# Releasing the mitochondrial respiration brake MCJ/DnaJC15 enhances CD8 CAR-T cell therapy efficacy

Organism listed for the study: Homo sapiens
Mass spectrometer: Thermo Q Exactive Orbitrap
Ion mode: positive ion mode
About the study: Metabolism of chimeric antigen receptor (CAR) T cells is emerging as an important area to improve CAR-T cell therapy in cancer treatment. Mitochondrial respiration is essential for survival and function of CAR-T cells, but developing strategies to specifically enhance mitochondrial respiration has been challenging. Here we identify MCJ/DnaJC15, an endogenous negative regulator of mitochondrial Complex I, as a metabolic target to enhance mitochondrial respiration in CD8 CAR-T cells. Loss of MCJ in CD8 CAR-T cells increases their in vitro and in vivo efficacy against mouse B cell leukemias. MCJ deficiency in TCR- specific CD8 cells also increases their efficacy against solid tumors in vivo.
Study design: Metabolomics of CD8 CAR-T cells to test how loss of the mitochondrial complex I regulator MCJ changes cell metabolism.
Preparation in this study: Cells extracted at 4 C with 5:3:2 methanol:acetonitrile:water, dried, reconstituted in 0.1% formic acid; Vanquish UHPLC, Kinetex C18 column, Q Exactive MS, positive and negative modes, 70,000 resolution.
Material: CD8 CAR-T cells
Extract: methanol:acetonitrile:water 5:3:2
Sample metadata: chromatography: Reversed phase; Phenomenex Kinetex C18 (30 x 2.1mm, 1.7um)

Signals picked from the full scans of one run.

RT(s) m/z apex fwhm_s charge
13 370.052 1.0e5 1 -
13 459.987 1.0e5 1 -
13 383.826 8.8e4 3 -
13 172.060 7.7e4 1 -
13 206.891 7.7e4 5 -
13 172.953 7.5e4 7 -
13 256.940 7.4e4 2 -
13 346.862 7.2e4 2 -
13 191.935 7.1e4 11 -
13 124.039 7.0e4 22 -
13 336.906 6.3e4 6 -
13 234.908 4.7e4 9 -
13 717.060 3.9e4 4 -
13 139.087 3.5e4 21 -
13 177.043 3.5e4 2 -
13 385.823 2.7e4 2 -
13 215.016 1.2e5 1 -
13 252.918 1.2e5 6 -
13 166.053 1.2e5 2 -
13 152.071 1.2e5 2 -
13 154.942 1.1e5 6 -
13 484.116 7.1e4 1 -
13 134.060 5.4e4 2 -
13 210.061 4.0e4 1 -
13 188.925 3.8e4 4 -
13 126.055 3.7e4 19 -
13 127.075 3.4e4 20 -
13 208.888 3.2e4 3 -
14 143.082 8.1e4 2 -
14 162.076 6.7e4 4 -
14 114.055 6.0e4 6 -
14 322.972 5.6e4 1 -
14 336.053 4.3e4 2 -
14 402.776 2.9e4 6 -
14 415.982 8.7e4 1 -
14 121.065 8.3e4 1 -
14 213.941 2.3e4 7 -
14 95.049 1.2e5 1 -
14 319.039 1.0e5 1 -
14 334.918 3.3e4 8 -
14 157.122 2.4e4 3 -
14 196.933 2.2e4 15 -
15 199.180 1.1e5 1 -
15 159.113 9.1e4 11 -
15 230.139 3.4e4 2 -
15 140.071 3.4e4 3 -
15 276.899 3.4e4 5 -
15 176.092 3.2e4 3 -
15 221.998 1.3e5 1 -
15 415.092 1.2e5 1 -
15 366.003 1.1e5 1 -
15 133.099 8.2e4 1 -
15 216.054 7.5e4 1 -
15 309.052 7.2e4 2 -
15 354.079 6.9e4 2 -
15 109.076 5.6e4 22 -
15 136.931 4.3e4 13 -
15 325.024 1.2e5 2 -
15 174.113 7.9e4 2 -
15 129.055 2.1e4 3 -
16 233.149 1.3e5 2 -
16 172.097 6.7e4 3 -
16 293.945 5.9e4 12 -
16 167.034 3.9e4 21 -
16 112.076 3.7e4 20 -
16 124.087 2.9e4 2 -
16 262.165 2.6e4 2 -
16 222.112 2.5e4 17 -
16 144.066 7.4e4 9 -
16 227.201 6.6e4 23 -
16 179.991 5.6e4 16 -
16 210.112 4.2e4 3 -
16 304.915 3.6e4 11 -
16 279.956 3.3e4 10 -
16 165.091 2.4e4 2 -
16 234.134 2.2e4 2 -
17 200.092 5.9e4 2 -
17 190.107 4.5e4 2 -
17 357.934 3.8e4 8 -
17 277.967 3.7e4 10 -
17 227.911 2.8e4 2 -
17 237.185 2.3e4 15 -
17 156.984 1.4e5 8 -
17 223.096 1.3e5 24 -
17 316.961 1.2e5 8 -
17 127.050 1.2e5 2 -
17 373.911 1.1e5 8 -
17 272.930 9.7e4 8 -
17 186.112 9.2e4 1 -
17 111.055 8.7e4 28 -
17 280.962 7.2e4 17 -
17 264.990 7.2e4 15 -
17 289.911 7.1e4 10 -
17 199.169 6.9e4 21 -
17 237.955 6.2e4 17 -
17 104.071 5.9e4 20 -
17 207.986 5.9e4 12 -
17 300.983 5.6e4 8 -
17 213.185 5.2e4 20 -
17 259.957 5.2e4 11 -
17 223.963 5.2e4 11 -
17 171.102 4.9e4 4 -
17 185.154 4.8e4 21 -
17 90.091 4.3e4 16 -
17 330.938 3.8e4 9 -
17 97.040 3.3e4 18 -
17 199.133 3.3e4 21 -
17 153.102 3.0e4 12 -
17 174.995 2.9e4 7 -
17 208.133 2.6e4 5 -
17 224.063 2.3e4 5 -
17 133.968 2.2e4 4 -
17 232.961 1.3e5 17 -
17 235.169 9.9e4 24 -
17 252.943 9.2e4 20 -
17 146.060 7.5e4 3 -
17 297.916 6.3e4 9 -
17 297.082 6.1e4 22 -
17 299.915 5.3e4 12 -
17 360.829 5.2e4 8 -
17 177.055 5.2e4 20 -
17 158.981 5.2e4 7 -
17 239.935 4.9e4 20 -
17 354.915 4.9e4 12 -
17 283.263 4.6e4 22 -
17 181.979 4.4e4 14 -
17 238.952 3.7e4 14 -
17 249.012 3.7e4 9 -
17 223.169 3.7e4 21 -
17 151.087 3.6e4 18 -
17 269.211 3.4e4 20 -
17 200.008 3.3e4 8 -
17 192.102 3.3e4 10 -
17 175.954 3.3e4 14 -
17 211.169 3.2e4 17 -
17 225.043 3.1e4 17 -
17 155.070 3.1e4 19 -
17 147.055 2.9e4 10 -
17 344.857 2.8e4 8 -
17 335.106 2.7e4 1 -
17 317.115 2.6e4 4 -
17 167.071 2.4e4 16 -
18 167.083 1.2e5 2 -
18 95.049 7.1e4 1 -
18 93.070 5.5e4 1 -
18 192.138 4.5e4 8 -
18 362.826 3.2e4 8 -
18 422.829 2.9e4 8 -
18 269.247 2.8e4 16 -
18 206.190 2.5e4 2 -
18 164.071 2.5e4 5 -
18 227.164 2.3e4 15 -
18 312.132 1.2e5 2 -
18 133.086 9.4e4 2 -
18 89.060 8.6e4 21 -
18 234.061 7.9e4 1 -
18 550.217 5.2e4 21 1
18 174.149 5.2e4 3 -
18 124.076 3.6e4 20 -
19 115.957 4.1e4 10 -
19 113.060 3.4e4 19 -
19 178.123 3.1e4 17 -
19 107.070 1.2e5 25 -
19 110.060 1.0e5 29 -
19 236.957 9.2e4 18 -
19 198.011 9.1e4 8 -
19 235.960 6.4e4 20 -
19 173.129 6.1e4 6 -
19 241.216 5.2e4 21 -
19 203.081 4.2e4 3 -
19 126.972 2.6e4 17 -
19 227.911 2.6e4 4 -
19 141.007 2.5e4 9 -
19 136.112 2.5e4 13 -
19 127.087 2.5e4 14 -
19 156.991 2.2e4 12 -
19 170.081 2.0e4 4 -
20 263.102 1.4e5 3 -
20 199.989 1.1e5 18 -
20 260.011 8.7e4 11 -
20 245.092 6.5e4 2 -
20 236.995 5.8e4 12 -
20 144.138 3.9e4 21 -
20 157.076 3.4e4 2 -
20 182.033 2.9e4 13 -
20 198.001 2.8e4 14 -
20 251.200 2.6e4 17 -
20 247.965 2.3e4 11 -
20 233.960 1.8e4 2 -
20 151.937 5.3e4 18 -
20 177.127 1.7e4 4 -
20 258.170 7.3e4 2 -
20 112.062 3.3e4 10 -
20 275.960 2.6e4 15 -
20 123.092 2.4e4 12 -
20 268.104 1.7e4 10 -
21 96.044 7.8e4 28 -
21 99.531 4.7e4 5 -
21 246.134 2.7e4 17 -
21 225.148 2.1e4 10 -
21 129.055 1.8e4 2 -
21 102.091 1.2e5 31 -
21 170.961 7.9e4 12 -
21 485.358 7.7e4 3 -
21 242.964 5.3e4 16 -
21 219.948 4.1e4 16 -
21 108.081 2.2e4 8 -
21 274.900 1.9e4 4 -
22 133.927 8.7e4 15 -
22 149.017 4.5e4 6 -
22 216.981 3.2e4 15 -
22 129.979 1.7e4 5 -
22 269.925 3.6e4 14 -
22 110.522 2.0e4 7 -
22 264.875 1.8e4 4 -
22 228.899 4.3e4 14 -
22 189.959 4.0e4 15 -
22 115.087 3.2e4 17 -
22 300.202 2.9e4 3 -
22 173.957 2.5e4 7 -
22 398.992 2.0e4 11 -
23 249.185 2.5e4 16 -
23 248.100 1.7e4 9 -
23 496.969 1.5e4 4 -
23 143.073 1.3e5 1 -
23 294.993 1.3e5 2 -
23 117.057 1.1e5 2 -
23 356.993 1.1e5 2 -
23 160.076 8.5e4 2 -
23 115.054 6.8e4 2 -
23 214.987 6.2e4 17 -
23 130.065 5.9e4 2 -
23 102.013 2.8e4 12 -
23 91.054 2.3e4 3 -
23 329.005 1.9e4 5 -
23 165.128 1.7e4 8 -
24 190.967 3.0e4 11 -
24 186.034 2.5e4 11 -
24 230.962 2.2e4 10 -
24 224.063 2.0e4 7 -
24 241.179 1.9e4 7 -
24 173.030 1.9e4 6 -
24 256.263 1.7e4 4 -
24 555.129 1.7e4 5 -
24 130.008 4.6e4 16 -
24 145.050 2.3e4 6 -
24 209.190 2.0e4 6 -
24 173.078 1.9e4 5 -
24 239.127 1.9e4 6 -
24 206.089 4.7e4 21 -
24 199.029 3.0e4 12 -
24 135.117 2.2e4 5 -
24 225.185 2.2e4 11 -
24 209.974 1.5e4 2 -
25 116.107 7.4e4 30 -
25 454.110 4.3e4 2 -
25 148.019 2.7e4 12 -
25 181.993 2.3e4 9 -
25 158.013 2.1e4 6 -
25 213.018 2.1e4 8 -
25 162.034 2.0e4 9 -
25 129.055 1.9e4 7 -
25 190.993 1.8e4 8 -
25 149.071 1.6e4 6 -
26 261.144 6.3e4 2 -
26 141.091 4.6e4 21 -
26 140.002 4.3e4 17 -
26 144.024 3.9e4 16 -
26 227.984 2.7e4 12 -
26 177.127 1.8e4 6 -
26 168.077 1.7e4 4 -
26 137.060 1.5e4 2 -
26 167.143 1.4e4 3 -
26 172.977 1.2e5 16 -
26 84.960 6.2e4 18 -
26 172.019 5.5e4 17 -
26 158.003 5.1e4 18 -
26 200.972 9.4e4 20 -
26 120.024 5.1e4 19 -
26 223.118 4.3e4 2 -
26 149.018 4.1e4 7 -
26 130.966 3.2e4 17 -
26 148.977 2.7e4 9 -
26 209.118 2.0e4 2 -
26 190.988 1.7e4 3 -
26 224.100 1.7e4 5 -
26 187.097 1.6e4 4 -
26 253.216 1.6e4 3 -
26 149.031 1.5e4 5 -
27 316.212 6.3e4 2 -
27 210.097 1.5e4 5 -
27 128.019 5.0e4 16 -
28 213.045 1.8e4 4 -
28 209.138 7.3e4 2 -
28 443.150 2.9e4 4 -
28 213.006 2.5e4 6 -
28 209.945 2.2e4 12 -
28 157.122 2.0e4 12 -
28 149.133 1.9e4 4 -
28 158.961 1.0e5 15 -
28 158.081 1.8e4 5 -
28 101.071 1.8e4 7 -
28 167.082 1.6e4 4 -
28 102.970 1.6e4 5 -
29 139.982 1.3e5 15 -
29 149.030 3.9e4 9 -
29 157.974 3.1e4 12 -
29 129.102 2.8e4 2 -
29 197.117 2.5e4 11 -
29 164.071 1.9e4 7 -
29 140.996 1.9e4 3 -
29 148.076 1.8e4 6 -
29 434.169 1.6e4 4 -
30 171.993 1.1e5 15 -
30 173.985 7.5e4 12 -
30 214.003 7.3e4 13 -
30 139.075 5.4e4 26 -
30 210.933 5.0e4 13 -
30 149.018 3.1e4 3 -
30 238.928 3.1e4 12 -
30 172.153 2.9e4 16 -
30 317.115 2.8e4 7 -
30 176.972 2.3e4 6 -
30 169.046 2.2e4 8 -
30 140.071 2.0e4 7 -
30 93.070 1.9e4 6 -
30 256.263 1.8e4 2 -
30 245.945 1.8e4 6 -
30 227.011 1.7e4 2 -
30 141.051 1.6e4 3 -
30 214.217 1.5e4 3 -
30 458.689 5.6e4 2 -
30 171.035 2.5e4 13 -
30 216.018 2.4e4 6 -
30 261.110 2.3e4 3 -
30 172.206 2.0e4 11 -
30 240.180 2.0e4 4 -
30 239.149 5.9e4 3 -
30 149.018 3.9e4 8 -
30 138.091 3.2e4 16 -
30 162.998 3.2e4 13 -
31 710.507 1.3e5 2 -
31 195.088 1.0e5 5 -
31 252.967 2.9e4 13 -
31 618.199 1.3e5 2 -
31 183.102 1.3e5 3 -
31 706.369 1.2e5 2 -
31 823.429 1.2e5 2 3
31 617.697 6.5e4 2 -
31 705.796 6.2e4 2 -
31 823.262 5.4e4 2 -
31 145.035 4.9e4 22 -
31 125.060 3.3e4 9 -
32 165.031 1.3e5 28 -
32 181.029 1.0e5 19 -
32 139.963 6.1e4 19 -
32 228.232 5.2e4 20 -
32 199.001 4.5e4 8 -
32 261.917 4.4e4 8 -
32 253.962 3.2e4 16 -
32 83.775 1.4e5 1 -
32 193.143 1.2e5 1 -
32 139.112 1.1e5 1 -
32 111.968 8.9e4 21 -
32 448.290 7.2e4 1 -
32 91.053 6.8e4 1 -
32 371.101 6.8e4 23 -
32 503.157 6.2e4 2 -
32 169.122 6.1e4 6 -
32 302.196 6.0e4 2 -
32 413.266 5.7e4 2 -
32 312.943 5.6e4 4 -
32 277.143 4.6e4 17 -
32 198.992 4.0e4 21 -
32 111.020 3.7e4 3 -
32 187.097 3.6e4 3 -
32 307.830 3.6e4 2 -
32 157.989 3.3e4 5 -
32 304.212 1.3e5 1 -
32 171.138 1.0e5 2 -
32 490.285 7.4e4 2 -
32 157.086 5.0e4 14 -
32 94.065 3.5e4 20 -
32 186.185 3.4e4 20 -
33 123.117 1.1e5 2 -
33 107.085 8.8e4 4 -
33 635.245 6.9e4 1 -
33 423.499 5.3e4 1 -
33 200.201 5.1e4 2 -
33 153.033 4.6e4 13 -
33 137.096 4.2e4 5 -
33 150.128 3.8e4 6 -
33 153.091 1.1e5 22 -
33 123.080 9.5e4 13 -
33 97.065 6.5e4 4 -
33 90.526 8.1e4 23 -
33 306.191 5.5e4 2 -
34 155.107 1.3e5 2 -
34 227.128 1.3e5 2 -
34 195.102 5.0e4 10 -
